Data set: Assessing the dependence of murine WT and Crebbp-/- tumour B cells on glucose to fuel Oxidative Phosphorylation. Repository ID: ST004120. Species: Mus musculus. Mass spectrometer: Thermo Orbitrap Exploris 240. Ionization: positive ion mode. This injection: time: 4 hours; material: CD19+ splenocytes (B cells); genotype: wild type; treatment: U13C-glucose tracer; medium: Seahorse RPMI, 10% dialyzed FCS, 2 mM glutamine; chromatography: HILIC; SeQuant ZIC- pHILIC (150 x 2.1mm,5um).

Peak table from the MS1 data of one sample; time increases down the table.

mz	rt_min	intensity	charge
262.888	10.39	5.4e4	-
373.902	10.39	4.8e4	-
384.221	10.40	1.5e5	-
247.094	10.40	6.7e4	-
182.084	10.43	4.7e4	-
198.622	10.45	9.5e4	-
212.103	10.46	2.6e5	-
779.610	10.46	5.0e4	-
95.061	10.48	1.0e6	-
194.085	10.50	8.1e5	-
424.187	10.50	6.1e4	-
212.138	10.50	6.0e4	-
410.031	10.51	1.1e5	-
710.078	10.53	3.9e5	-
709.935	10.54	4.1e5	-
203.150	10.54	1.8e5	-
714.559	10.54	9.5e4	-
95.061	10.56	1.0e6	-
423.183	10.56	3.4e5	-
709.648	10.57	1.7e5	-
118.086	10.59	6.6e5	-
215.094	10.61	1.5e5	-
710.508	10.61	1.2e5	-
445.996	10.61	5.4e4	-
256.890	10.61	4.6e4	-
710.221	10.62	3.1e5	-
710.365	10.62	2.5e5	-
486.281	10.62	7.9e4	1
444.032	10.62	7.4e4	-
297.917	10.62	6.9e4	-
714.811	10.64	9.1e4	-
212.138	10.64	6.1e4	-
194.085	10.65	7.5e5	-
709.792	10.65	3.5e5	-
828.424	10.65	2.2e5	-
828.257	10.65	2.1e5	-
621.194	10.65	1.2e5	-
621.820	10.65	8.0e4	-
710.651	10.65	6.5e4	-
185.112	10.67	8.6e4	-
828.090	10.70	2.2e5	2
203.007	10.70	1.8e5	-
218.984	10.72	2.3e5	-
621.570	10.72	1.5e5	-
177.958	10.72	9.4e4	-
827.755	10.72	8.3e4	-
621.695	10.73	1.0e5	-
621.319	10.75	1.9e5	-
105.074	10.75	1.6e5	-
502.003	10.75	6.2e4	-
827.923	10.77	1.5e5	-
828.758	10.77	7.8e4	-
714.894	10.78	9.4e4	-
779.519	10.78	6.5e4	-
779.428	10.78	6.2e4	-
621.945	10.78	4.6e4	-
212.098	10.82	6.1e5	-
779.701	10.83	6.6e4	-
828.925	10.85	6.4e4	-
338.342	10.86	8.5e4	-
621.068	10.86	7.7e4	-
229.199	10.86	7.5e4	-
621.444	10.90	1.9e5	-
281.939	10.90	4.8e4	-
578.274	10.91	7.0e4	-
714.643	10.93	8.6e4	3
779.610	10.93	7.6e4	-
195.968	10.93	4.7e4	-
220.925	10.95	1.2e5	-
319.899	10.95	4.6e4	-
298.187	10.96	5.1e4	-
118.086	10.98	6.6e5	-
189.160	10.98	4.5e5	1
92.071	10.98	9.0e4	-
369.250	10.99	4.9e4	-
621.695	11.01	1.1e5	-
617.949	11.01	8.1e4	-
714.476	11.01	5.4e4	-
256.166	11.01	4.3e4	-
828.925	11.03	4.8e4	-
95.061	11.04	1.1e6	-
714.727	11.04	1.4e5	-
714.811	11.04	1.2e5	-
714.560	11.04	1.1e5	-
179.128	11.04	6.0e4	-
212.052	11.06	5.8e4	-
212.108	11.07	6.0e4	-
217.950	11.09	1.3e5	-
212.138	11.09	5.4e4	-
348.019	11.09	4.3e4	-
212.084	11.11	8.4e4	-
194.085	11.12	7.9e5	-
118.086	11.12	6.3e5	-
357.250	11.12	1.4e5	1
277.199	11.14	8.7e4	-
857.370	11.14	5.8e4	-
511.980	11.14	4.8e4	-
315.159	11.17	2.8e5	-
142.948	11.19	2.5e5	-
779.337	11.19	6.9e4	-
